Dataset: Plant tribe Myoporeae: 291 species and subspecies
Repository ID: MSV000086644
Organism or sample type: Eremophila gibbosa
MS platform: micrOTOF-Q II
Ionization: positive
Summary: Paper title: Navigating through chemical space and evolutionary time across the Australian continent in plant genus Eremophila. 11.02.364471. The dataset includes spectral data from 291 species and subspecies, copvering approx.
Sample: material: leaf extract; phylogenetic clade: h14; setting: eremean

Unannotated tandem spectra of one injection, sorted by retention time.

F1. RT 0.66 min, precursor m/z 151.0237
128.018; 23 | 111.009; 6 | 110.008; 50 | 96.988; 18 | 86.993; 25 | 82.014; 25 | 70.978; 14 | 69.981; 17 | 68.981; 100 | 66.019; 25

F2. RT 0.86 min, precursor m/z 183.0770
119.051; 7 | 111.047; 11 | 99.046; 14 | 91.058; 8 | 87.046; 8 | 85.030; 13 | 83.049; 29 | 81.029; 11 | 70.036; 8 | 69.033; 100

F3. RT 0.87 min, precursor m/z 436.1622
275.120; 19 | 274.119; 100 | 273.144; 5 | 256.103; 5 | 238.049; 5 | 163.040; 15 | 138.068; 8 | 112.087; 64 | 95.061; 8

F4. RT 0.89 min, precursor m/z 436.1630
275.123; 14 | 274.119; 100 | 256.108; 5 | 244.114; 3 | 163.037; 27 | 138.067; 5 | 113.092; 6 | 112.087; 81 | 95.062; 9 | 62.028; 3

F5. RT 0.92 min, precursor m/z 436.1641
436.162; 12 | 275.118; 15 | 274.228; 3 | 274.119; 100 | 256.102; 2 | 164.043; 4 | 163.040; 21 | 113.090; 3 | 112.087; 66 | 95.058; 8

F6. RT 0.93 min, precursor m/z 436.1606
436.165; 5 | 275.125; 18 | 274.119; 100 | 256.112; 3 | 245.118; 2 | 163.037; 18 | 138.071; 4 | 113.097; 3 | 112.087; 62 | 95.062; 3

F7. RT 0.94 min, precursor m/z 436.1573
275.126; 22 | 274.208; 4 | 274.119; 100 | 272.103; 3 | 163.038; 22 | 138.065; 8 | 113.070; 6 | 112.087; 69 | 99.080; 3 | 95.061; 10

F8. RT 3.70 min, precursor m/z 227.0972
159.042; 10 | 149.059; 45 | 131.049; 14 | 121.064; 100 | 103.057; 14 | 93.071; 31 | 91.055; 42 | 81.071; 15 | 79.052; 20 | 77.038; 22

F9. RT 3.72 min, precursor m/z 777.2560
228.130; 6 | 228.096; 20 | 227.094; 95 | 210.085; 12 | 209.081; 100 | 191.064; 5 | 181.085; 6 | 178.064; 5 | 177.053; 9 | 149.063; 7

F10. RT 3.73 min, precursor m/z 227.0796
149.063; 51 | 131.085; 16 | 122.069; 23 | 121.066; 100 | 107.083; 16 | 103.055; 16 | 93.071; 39 | 91.054; 34 | 81.033; 14 | 77.038; 26

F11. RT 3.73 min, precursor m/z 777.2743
389.154; 4 | 353.131; 4 | 228.097; 15 | 227.092; 100 | 210.084; 8 | 209.081; 91 | 191.070; 6 | 177.058; 8 | 159.048; 4 | 149.058; 4

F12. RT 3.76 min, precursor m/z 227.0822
149.059; 51 | 122.065; 13 | 121.063; 100 | 105.067; 12 | 103.056; 15 | 93.071; 36 | 91.055; 22 | 81.069; 14 | 79.052; 18 | 77.038; 25

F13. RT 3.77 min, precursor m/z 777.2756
371.136; 4 | 229.093; 4 | 228.098; 14 | 227.093; 100 | 210.086; 13 | 209.082; 77 | 191.069; 7 | 181.096; 7 | 177.054; 8 | 149.057; 8

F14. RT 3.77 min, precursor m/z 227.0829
149.058; 35 | 131.049; 18 | 121.065; 100 | 105.072; 10 | 103.052; 21 | 93.071; 43 | 91.054; 39 | 81.069; 15 | 79.052; 11 | 77.038; 24

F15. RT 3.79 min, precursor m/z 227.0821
159.041; 13 | 149.060; 40 | 131.046; 14 | 122.069; 13 | 121.064; 100 | 103.054; 21 | 93.070; 43 | 91.056; 35 | 79.055; 17 | 77.038; 19

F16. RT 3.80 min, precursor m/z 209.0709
159.041; 6 | 149.062; 31 | 135.099; 7 | 122.069; 10 | 121.065; 100 | 103.054; 28 | 93.069; 35 | 91.055; 26 | 79.056; 7 | 77.039; 25

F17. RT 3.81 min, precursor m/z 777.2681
325.105; 2 | 228.093; 12 | 227.091; 100 | 210.087; 7 | 209.081; 66 | 191.069; 5 | 181.090; 4 | 177.053; 6 | 149.058; 7 | 121.065; 2

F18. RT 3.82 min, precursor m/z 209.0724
177.052; 9 | 149.061; 29 | 131.050; 15 | 122.067; 9 | 121.064; 100 | 103.052; 33 | 93.071; 66 | 91.054; 54 | 79.055; 12 | 77.039; 31

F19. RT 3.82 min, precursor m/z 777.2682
371.132; 3 | 228.097; 14 | 227.092; 100 | 210.084; 10 | 209.082; 81 | 191.072; 3 | 181.090; 6 | 177.058; 5 | 163.060; 3 | 149.061; 5

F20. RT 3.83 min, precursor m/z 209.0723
149.060; 44 | 131.049; 9 | 121.065; 100 | 105.073; 8 | 103.055; 34 | 93.069; 36 | 91.056; 39 | 81.070; 16 | 79.054; 27 | 77.038; 26

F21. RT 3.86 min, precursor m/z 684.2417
228.094; 17 | 227.091; 100 | 210.086; 12 | 209.082; 95 | 191.069; 8 | 181.088; 11 | 177.055; 12 | 163.059; 8 | 149.062; 12 | 145.051; 4

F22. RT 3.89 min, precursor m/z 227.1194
149.058; 54 | 131.088; 19 | 121.065; 100 | 107.087; 21 | 105.069; 17 | 103.055; 16 | 93.070; 43 | 91.055; 30 | 81.071; 20 | 79.055; 29

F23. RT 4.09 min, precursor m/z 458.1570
325.101; 7 | 297.097; 8 | 296.110; 100 | 163.059; 49 | 158.057; 17 | 145.048; 99 | 127.039; 35 | 97.031; 14 | 91.038; 13 | 85.028; 77

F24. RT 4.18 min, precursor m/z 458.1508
297.119; 13 | 296.115; 62 | 163.060; 63 | 158.061; 19 | 146.057; 10 | 145.048; 100 | 127.039; 28 | 97.030; 14 | 91.038; 12 | 85.028; 67

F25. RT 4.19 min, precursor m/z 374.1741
197.079; 9 | 179.068; 23 | 145.051; 8 | 141.018; 8 | 138.066; 6 | 137.059; 100 | 127.039; 5 | 123.046; 6 | 105.034; 80 | 85.028; 17

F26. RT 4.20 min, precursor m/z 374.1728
197.082; 4 | 179.071; 12 | 141.017; 6 | 138.065; 7 | 137.061; 100 | 127.037; 6 | 123.045; 4 | 106.036; 5 | 105.034; 50 | 85.027; 11

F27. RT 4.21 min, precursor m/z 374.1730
197.081; 5 | 193.094; 5 | 179.069; 20 | 141.017; 4 | 138.063; 9 | 137.060; 100 | 113.020; 5 | 106.037; 4 | 105.035; 60 | 85.029; 12

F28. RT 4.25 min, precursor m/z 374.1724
197.085; 3 | 179.068; 11 | 145.051; 4 | 141.016; 5 | 138.063; 7 | 137.060; 100 | 127.035; 4 | 106.035; 3 | 105.034; 35 | 85.028; 14

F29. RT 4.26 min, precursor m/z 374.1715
197.084; 4 | 179.068; 12 | 145.054; 5 | 141.043; 4 | 141.014; 5 | 138.063; 12 | 137.059; 100 | 127.039; 4 | 105.035; 48 | 85.028; 13

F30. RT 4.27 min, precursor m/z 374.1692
197.083; 4 | 179.068; 10 | 145.052; 5 | 141.018; 5 | 138.065; 9 | 137.060; 100 | 127.043; 5 | 123.040; 5 | 105.034; 39 | 85.029; 14

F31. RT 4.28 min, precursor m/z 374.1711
197.078; 4 | 179.070; 7 | 145.047; 6 | 141.017; 6 | 138.062; 8 | 137.060; 100 | 106.035; 2 | 105.034; 31 | 91.037; 2 | 85.029; 15

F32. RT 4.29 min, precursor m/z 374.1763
179.071; 6 | 145.051; 4 | 141.021; 4 | 138.062; 9 | 137.060; 100 | 127.041; 5 | 105.034; 34 | 97.027; 3 | 94.042; 2 | 85.029; 12

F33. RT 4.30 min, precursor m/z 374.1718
197.081; 4 | 179.070; 8 | 145.049; 6 | 138.062; 10 | 137.060; 100 | 127.041; 4 | 106.037; 4 | 105.034; 29 | 97.030; 4 | 85.028; 10

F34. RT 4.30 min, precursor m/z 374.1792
197.076; 7 | 179.068; 12 | 145.049; 4 | 141.023; 3 | 138.065; 9 | 137.060; 100 | 123.046; 3 | 106.034; 4 | 105.034; 29 | 85.028; 11

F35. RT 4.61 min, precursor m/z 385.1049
164.040; 14 | 163.041; 100 | 162.969; 4 | 145.028; 4 | 127.035; 5 | 121.116; 4 | 117.034; 6 | 97.028; 11

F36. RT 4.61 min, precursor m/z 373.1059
197.082; 10 | 179.071; 32 | 159.037; 4 | 141.018; 12 | 123.043; 3 | 113.027; 5 | 106.034; 9 | 105.034; 100 | 85.030; 3 | 77.038; 4

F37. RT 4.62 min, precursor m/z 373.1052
197.085; 9 | 180.076; 4 | 179.069; 30 | 159.024; 2 | 141.021; 9 | 123.048; 8 | 106.038; 10 | 105.033; 100 | 95.012; 3 | 77.039; 4

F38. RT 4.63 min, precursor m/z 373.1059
197.081; 9 | 180.073; 6 | 179.071; 31 | 141.018; 14 | 123.043; 5 | 113.022; 11 | 106.037; 8 | 105.034; 100 | 85.030; 4 | 77.037; 4

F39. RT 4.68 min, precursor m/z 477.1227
325.093; 13 | 307.138; 4 | 269.072; 3 | 177.073; 4 | 164.043; 12 | 163.039; 100 | 153.053; 5 | 97.029; 12

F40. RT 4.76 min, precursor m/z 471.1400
326.105; 4 | 325.099; 10 | 254.808; 5 | 205.063; 3 | 164.038; 8 | 163.039; 100 | 147.067; 10 | 129.054; 21 | 85.029; 44 | 71.049; 28

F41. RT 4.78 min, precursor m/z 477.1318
325.093; 14 | 315.087; 5 | 307.093; 3 | 297.099; 3 | 181.046; 8 | 164.042; 11 | 163.039; 100 | 153.054; 8 | 123.044; 4 | 97.027; 5

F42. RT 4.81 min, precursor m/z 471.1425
326.102; 4 | 325.094; 8 | 181.043; 4 | 165.050; 4 | 164.043; 11 | 163.041; 100 | 147.072; 5 | 129.054; 19 | 85.029; 42 | 71.049; 29

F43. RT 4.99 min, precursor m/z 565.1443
547.145; 55 | 529.133; 82 | 511.122; 80 | 499.124; 54 | 469.114; 52 | 457.113; 36 | 445.114; 42 | 427.105; 100 | 409.090; 72 | 379.078; 53

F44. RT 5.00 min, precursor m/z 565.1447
547.148; 52 | 529.134; 75 | 511.121; 69 | 499.122; 48 | 481.120; 38 | 469.116; 46 | 457.118; 36 | 427.101; 100 | 409.089; 96 | 379.081; 36

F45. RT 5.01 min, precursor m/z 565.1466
547.148; 38 | 529.132; 62 | 511.124; 75 | 499.121; 41 | 469.113; 30 | 457.112; 30 | 445.114; 35 | 427.107; 100 | 409.090; 80 | 379.083; 37

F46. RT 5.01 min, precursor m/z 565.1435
547.144; 43 | 529.136; 88 | 511.123; 71 | 499.123; 43 | 481.112; 37 | 445.111; 44 | 428.105; 37 | 427.102; 100 | 409.091; 92 | 379.082; 37

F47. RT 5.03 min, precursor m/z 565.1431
547.149; 38 | 529.130; 61 | 511.121; 59 | 499.121; 33 | 481.116; 29 | 445.118; 29 | 427.100; 100 | 409.090; 86 | 397.090; 33 | 379.083; 33

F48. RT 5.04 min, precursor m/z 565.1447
547.139; 38 | 529.132; 58 | 511.121; 58 | 499.130; 28 | 481.113; 27 | 469.120; 21 | 445.110; 27 | 427.104; 100 | 409.090; 75 | 379.084; 25

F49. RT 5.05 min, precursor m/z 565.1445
547.147; 43 | 529.130; 62 | 512.130; 30 | 511.125; 74 | 499.120; 33 | 481.113; 40 | 457.107; 32 | 427.104; 100 | 409.090; 90 | 379.077; 38

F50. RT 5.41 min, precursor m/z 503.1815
323.127; 26 | 312.131; 13 | 311.127; 56 | 291.107; 21 | 279.103; 23 | 251.106; 14 | 187.078; 14 | 175.076; 34 | 161.062; 19 | 137.059; 100

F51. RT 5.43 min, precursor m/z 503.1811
323.126; 19 | 312.127; 12 | 311.132; 46 | 291.102; 14 | 279.103; 18 | 251.107; 11 | 187.077; 14 | 175.075; 27 | 161.059; 19 | 137.059; 100

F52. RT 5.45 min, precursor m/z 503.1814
323.126; 17 | 312.133; 13 | 311.129; 64 | 291.098; 9 | 279.102; 19 | 251.111; 9 | 187.072; 17 | 175.077; 32 | 161.059; 19 | 137.059; 100

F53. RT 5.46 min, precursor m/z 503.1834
323.135; 18 | 312.132; 11 | 311.129; 51 | 291.102; 12 | 279.102; 27 | 187.075; 10 | 175.074; 39 | 161.058; 25 | 138.061; 16 | 137.059; 100

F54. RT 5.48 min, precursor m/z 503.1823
323.125; 18 | 312.131; 12 | 311.129; 44 | 291.105; 14 | 279.100; 25 | 187.075; 17 | 175.075; 33 | 161.062; 20 | 137.059; 100 | 85.029; 12

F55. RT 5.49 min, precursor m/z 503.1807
323.126; 21 | 312.134; 13 | 311.129; 50 | 291.103; 11 | 279.104; 23 | 199.075; 10 | 187.078; 13 | 175.076; 27 | 161.058; 22 | 137.060; 100

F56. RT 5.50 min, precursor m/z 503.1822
323.130; 16 | 312.132; 13 | 311.128; 51 | 291.101; 16 | 279.102; 22 | 199.072; 9 | 187.076; 18 | 175.075; 34 | 161.058; 23 | 137.060; 100

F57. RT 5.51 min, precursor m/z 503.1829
323.128; 13 | 312.132; 10 | 311.129; 48 | 291.101; 11 | 280.104; 9 | 279.102; 22 | 187.074; 10 | 175.075; 25 | 161.061; 11 | 137.060; 100

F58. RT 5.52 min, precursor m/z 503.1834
323.126; 21 | 312.131; 14 | 311.129; 51 | 291.100; 12 | 279.105; 21 | 251.104; 13 | 187.075; 14 | 175.075; 28 | 161.059; 19 | 137.060; 100

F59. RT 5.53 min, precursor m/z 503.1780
323.126; 17 | 312.129; 13 | 311.128; 42 | 291.099; 12 | 279.099; 19 | 251.104; 9 | 187.074; 10 | 175.076; 22 | 161.060; 19 | 137.058; 100

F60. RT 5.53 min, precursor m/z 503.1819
323.124; 18 | 312.130; 10 | 311.128; 57 | 291.106; 12 | 280.103; 8 | 279.100; 21 | 187.076; 14 | 175.075; 34 | 161.059; 22 | 137.060; 100

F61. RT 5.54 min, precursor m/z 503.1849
323.126; 22 | 312.138; 11 | 311.129; 47 | 279.100; 25 | 199.077; 8 | 187.076; 9 | 175.074; 27 | 161.060; 22 | 138.062; 8 | 137.060; 100

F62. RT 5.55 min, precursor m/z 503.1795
323.127; 22 | 312.130; 10 | 311.129; 58 | 291.099; 13 | 279.102; 20 | 199.078; 10 | 187.077; 12 | 175.075; 33 | 161.059; 20 | 137.059; 100

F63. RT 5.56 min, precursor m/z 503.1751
323.128; 19 | 312.131; 12 | 311.129; 54 | 291.101; 10 | 279.105; 25 | 251.104; 11 | 175.077; 33 | 161.059; 26 | 138.063; 10 | 137.060; 100

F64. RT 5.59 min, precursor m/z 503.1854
323.124; 17 | 312.132; 11 | 311.127; 45 | 291.100; 14 | 279.102; 21 | 187.076; 13 | 175.076; 28 | 161.058; 23 | 138.065; 9 | 137.059; 100

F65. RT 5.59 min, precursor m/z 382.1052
176.070; 16 | 159.062; 16 | 158.059; 100 | 134.059; 15 | 109.028; 5 | 107.042; 6 | 106.064; 9 | 105.014; 10 | 87.005; 6 | 85.033; 13

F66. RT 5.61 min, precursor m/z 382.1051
176.077; 7 | 159.068; 8 | 158.060; 100 | 134.056; 11 | 126.056; 7 | 109.031; 15 | 107.047; 10 | 105.016; 10 | 103.039; 14 | 81.033; 9

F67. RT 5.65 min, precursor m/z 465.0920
320.329; 4 | 304.055; 28 | 303.050; 100 | 301.042; 3 | 145.047; 7 | 127.042; 6 | 97.031; 3 | 85.027; 14

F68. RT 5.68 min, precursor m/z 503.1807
323.128; 18 | 312.133; 12 | 311.127; 58 | 291.102; 14 | 279.100; 26 | 187.074; 13 | 175.075; 33 | 161.060; 19 | 138.062; 11 | 137.060; 100

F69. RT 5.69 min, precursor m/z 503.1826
323.129; 15 | 312.134; 8 | 311.129; 51 | 291.101; 11 | 279.103; 21 | 251.106; 8 | 187.075; 12 | 175.076; 30 | 161.060; 15 | 137.060; 100

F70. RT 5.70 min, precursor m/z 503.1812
323.128; 17 | 312.129; 11 | 311.129; 52 | 291.102; 16 | 279.103; 24 | 251.107; 10 | 187.076; 11 | 175.076; 34 | 161.059; 21 | 137.059; 100

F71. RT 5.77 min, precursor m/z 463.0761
304.056; 10 | 303.049; 100 | 288.055; 11 | 287.055; 72 | 163.056; 3 | 145.049; 6 | 127.037; 5 | 99.042; 3 | 91.038; 2 | 85.030; 17

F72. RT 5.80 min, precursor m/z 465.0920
305.050; 2 | 304.049; 23 | 303.050; 100 | 288.068; 4 | 287.055; 18 | 145.048; 6 | 127.039; 6 | 97.029; 5 | 85.028; 10 | 69.033; 3

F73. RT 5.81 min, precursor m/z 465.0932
304.054; 16 | 303.051; 100 | 288.056; 7 | 287.056; 19 | 145.049; 4 | 127.038; 5 | 97.027; 3 | 85.029; 9

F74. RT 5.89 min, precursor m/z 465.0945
304.056; 18 | 303.050; 100 | 288.058; 6 | 287.055; 11 | 145.047; 3 | 127.039; 5 | 97.029; 3 | 85.029; 13 | 69.032; 2

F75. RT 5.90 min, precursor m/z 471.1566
325.094; 19 | 273.073; 4 | 181.050; 3 | 164.044; 7 | 163.040; 100 | 147.064; 6 | 130.057; 3 | 129.055; 28 | 85.029; 52 | 71.049; 40

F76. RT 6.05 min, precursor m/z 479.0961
325.094; 22 | 318.069; 12 | 317.067; 45 | 307.140; 3 | 303.035; 4 | 275.115; 3 | 185.053; 3 | 181.053; 6 | 164.043; 9 | 163.040; 100

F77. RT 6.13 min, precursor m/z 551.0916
453.126; 7 | 304.048; 14 | 303.048; 100 | 177.051; 6 | 159.030; 13 | 145.051; 10 | 127.040; 13 | 109.026; 8 | 105.021; 7 | 85.028; 6

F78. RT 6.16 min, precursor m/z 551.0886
363.082; 6 | 304.052; 17 | 303.051; 100 | 231.048; 7 | 145.054; 6 | 127.039; 21 | 109.029; 10 | 105.022; 8 | 97.025; 6 | 85.027; 8

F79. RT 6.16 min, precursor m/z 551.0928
393.090; 6 | 304.055; 11 | 303.052; 100 | 159.030; 10 | 145.050; 10 | 127.037; 30 | 110.029; 7 | 109.029; 11 | 105.016; 10 | 85.029; 7

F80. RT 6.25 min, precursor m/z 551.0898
304.053; 14 | 303.051; 100 | 177.055; 6 | 159.031; 6 | 145.051; 7 | 127.037; 15 | 105.016; 5 | 99.049; 6 | 85.026; 8 | 69.033; 4

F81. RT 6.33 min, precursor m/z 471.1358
325.135; 7 | 325.085; 7 | 307.093; 5 | 271.125; 8 | 164.042; 8 | 163.038; 100 | 129.054; 13 | 121.067; 5 | 85.028; 17 | 71.049; 11

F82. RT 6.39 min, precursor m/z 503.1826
323.123; 27 | 311.125; 31 | 291.103; 13 | 199.075; 11 | 175.076; 35 | 161.057; 18 | 137.059; 100 | 127.037; 11 | 97.026; 13 | 85.028; 9

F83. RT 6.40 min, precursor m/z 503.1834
323.127; 31 | 311.126; 40 | 291.101; 21 | 199.079; 15 | 187.076; 17 | 175.074; 67 | 163.073; 16 | 161.058; 30 | 137.061; 100 | 85.027; 20

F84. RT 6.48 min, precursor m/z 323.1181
201.097; 6 | 175.081; 22 | 163.039; 100 | 161.063; 10 | 147.082; 6 | 147.040; 7 | 145.033; 10 | 137.059; 21 | 97.028; 10 | 85.031; 7

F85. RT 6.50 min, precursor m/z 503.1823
323.127; 31 | 311.128; 31 | 292.110; 9 | 291.102; 16 | 279.101; 18 | 199.079; 9 | 175.076; 48 | 161.057; 18 | 137.059; 100 | 85.028; 15

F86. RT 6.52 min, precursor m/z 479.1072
318.076; 15 | 317.066; 100 | 195.138; 3 | 163.040; 9 | 145.055; 4 | 127.036; 4 | 97.030; 3 | 87.042; 2 | 85.028; 13 | 69.031; 4

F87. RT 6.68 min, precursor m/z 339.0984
273.128; 8 | 178.065; 12 | 177.056; 100 | 145.024; 29 | 97.027; 8 | 89.039; 6

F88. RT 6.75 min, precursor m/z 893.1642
449.167; 4 | 449.100; 4 | 448.092; 24 | 447.090; 100 | 271.064; 12

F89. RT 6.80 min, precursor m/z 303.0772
229.087; 5 | 225.060; 9 | 199.025; 39 | 182.018; 9 | 181.013; 100 | 154.022; 5 | 153.018; 50 | 125.024; 9 | 105.069; 6 | 69.035; 4

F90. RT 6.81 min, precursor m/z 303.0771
225.049; 8 | 199.025; 34 | 183.025; 3 | 182.014; 7 | 181.014; 100 | 167.000; 3 | 154.023; 4 | 153.018; 55 | 125.023; 9 | 69.032; 8

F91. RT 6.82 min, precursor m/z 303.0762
257.084; 4 | 225.058; 12 | 199.026; 44 | 182.017; 10 | 181.015; 100 | 154.020; 4 | 153.019; 68 | 125.022; 11 | 105.068; 4 | 69.032; 4

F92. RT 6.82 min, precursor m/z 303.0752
257.082; 4 | 229.087; 6 | 225.054; 9 | 199.026; 35 | 182.015; 11 | 181.014; 100 | 166.995; 6 | 153.019; 60 | 125.023; 13 | 105.070; 4

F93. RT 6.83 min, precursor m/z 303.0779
229.083; 3 | 225.051; 7 | 199.023; 37 | 183.026; 6 | 182.020; 7 | 181.013; 100 | 154.021; 7 | 153.020; 50 | 125.023; 13 | 105.075; 4

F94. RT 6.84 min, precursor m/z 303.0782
229.083; 4 | 225.054; 5 | 200.027; 4 | 199.026; 30 | 182.018; 7 | 181.013; 100 | 153.018; 48 | 125.023; 9 | 105.068; 3 | 69.034; 5

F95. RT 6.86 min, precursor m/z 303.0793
257.072; 4 | 229.084; 4 | 225.056; 6 | 199.023; 28 | 182.015; 11 | 181.013; 100 | 153.018; 56 | 148.986; 3 | 125.023; 12 | 69.037; 4

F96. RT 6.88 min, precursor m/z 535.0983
288.056; 10 | 287.128; 8 | 287.057; 100 | 159.027; 14 | 145.052; 10 | 127.039; 21 | 109.029; 10 | 105.020; 13 | 97.026; 8 | 85.029; 7

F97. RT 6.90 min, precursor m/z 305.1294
225.054; 8 | 200.028; 10 | 199.023; 24 | 183.036; 9 | 182.015; 26 | 181.013; 100 | 154.022; 9 | 153.018; 45 | 125.023; 10 | 69.032; 8

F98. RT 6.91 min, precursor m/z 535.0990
289.060; 5 | 288.056; 23 | 287.055; 100 | 159.028; 10 | 145.048; 9 | 127.038; 20 | 109.028; 9 | 105.021; 5 | 97.024; 5 | 85.027; 12

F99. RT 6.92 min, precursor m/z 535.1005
288.059; 20 | 287.057; 100 | 159.027; 9 | 145.050; 4 | 127.039; 14 | 109.028; 9 | 105.019; 4 | 99.044; 4 | 97.033; 3 | 85.029; 7

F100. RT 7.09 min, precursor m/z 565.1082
318.069; 19 | 317.065; 100 | 231.048; 6 | 159.034; 7 | 147.028; 5 | 127.040; 22 | 105.017; 7 | 97.030; 8 | 85.028; 6 | 81.033; 5

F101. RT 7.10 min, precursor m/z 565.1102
319.074; 4 | 318.076; 22 | 317.067; 100 | 231.052; 7 | 159.030; 7 | 128.046; 5 | 127.041; 16 | 109.031; 10 | 97.024; 5 | 85.029; 6

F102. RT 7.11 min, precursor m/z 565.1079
319.066; 4 | 318.068; 19 | 317.066; 100 | 231.051; 5 | 159.029; 5 | 145.051; 7 | 127.043; 10 | 109.029; 14 | 105.018; 6 | 85.029; 8

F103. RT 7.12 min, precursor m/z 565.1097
318.069; 19 | 317.065; 100 | 231.039; 4 | 159.031; 6 | 145.050; 5 | 127.037; 15 | 109.030; 8 | 105.018; 6 | 97.029; 4 | 85.029; 6

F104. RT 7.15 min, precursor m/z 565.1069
318.067; 19 | 317.068; 100 | 231.051; 5 | 159.031; 7 | 145.052; 4 | 127.039; 13 | 109.027; 7 | 105.021; 6 | 85.028; 6 | 81.033; 3

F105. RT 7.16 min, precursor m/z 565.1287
318.077; 17 | 317.067; 100 | 231.046; 4 | 159.031; 9 | 145.049; 7 | 127.039; 16 | 109.027; 8 | 105.018; 3 | 87.007; 3 | 85.029; 7

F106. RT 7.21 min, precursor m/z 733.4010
350.202; 19 | 349.406; 3 | 349.202; 44 | 333.201; 6 | 332.199; 18 | 331.190; 100 | 314.201; 3 | 313.212; 3 | 313.175; 7 | 119.152; 3

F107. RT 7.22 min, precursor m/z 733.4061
351.231; 3 | 350.209; 11 | 349.201; 59 | 333.273; 2 | 333.203; 3 | 332.192; 17 | 331.351; 2 | 331.192; 100

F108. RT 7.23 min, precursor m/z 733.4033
351.211; 2 | 350.206; 12 | 349.201; 65 | 333.196; 3 | 332.195; 21 | 331.192; 100 | 313.183; 4

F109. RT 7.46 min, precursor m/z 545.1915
324.128; 24 | 323.129; 97 | 295.138; 5 | 292.103; 34 | 291.103; 100 | 263.098; 5 | 199.075; 16 | 161.060; 66 | 137.061; 37 | 97.027; 6

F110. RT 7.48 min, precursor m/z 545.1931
324.130; 20 | 323.128; 84 | 295.131; 6 | 292.105; 19 | 291.102; 100 | 199.073; 18 | 162.065; 6 | 161.061; 47 | 137.060; 45 | 85.026; 8

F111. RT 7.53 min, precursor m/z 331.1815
271.137; 41 | 257.122; 33 | 255.140; 35 | 213.127; 35 | 201.130; 38 | 187.077; 30 | 173.097; 27 | 171.079; 32 | 159.082; 100 | 145.063; 40

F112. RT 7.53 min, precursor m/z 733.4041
367.211; 5 | 351.213; 2 | 350.204; 9 | 349.202; 47 | 333.196; 3 | 332.195; 21 | 331.190; 100 | 314.187; 3 | 313.179; 7

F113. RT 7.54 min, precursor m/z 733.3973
350.202; 9 | 349.201; 51 | 332.196; 23 | 331.191; 100 | 313.174; 6

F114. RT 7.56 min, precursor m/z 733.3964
368.208; 3 | 351.210; 3 | 350.201; 10 | 349.202; 41 | 333.265; 4 | 332.197; 17 | 331.190; 100 | 313.184; 4

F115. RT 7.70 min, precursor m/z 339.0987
178.061; 11 | 177.055; 100 | 176.884; 5 | 145.029; 26 | 97.025; 6

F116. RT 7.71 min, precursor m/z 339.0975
323.224; 5 | 178.058; 13 | 177.054; 100 | 149.092; 7 | 145.028; 20 | 97.029; 10 | 81.032; 8

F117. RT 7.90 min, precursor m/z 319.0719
275.061; 4 | 234.164; 4 | 185.031; 4 | 184.029; 13 | 183.030; 100 | 168.005; 33 | 163.107; 4 | 163.038; 34 | 145.022; 6 | 95.098; 5

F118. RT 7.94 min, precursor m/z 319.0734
199.108; 3 | 185.033; 3 | 184.034; 8 | 183.029; 100 | 169.015; 3 | 168.005; 27 | 163.040; 25 | 145.030; 3 | 135.042; 6 | 81.072; 3
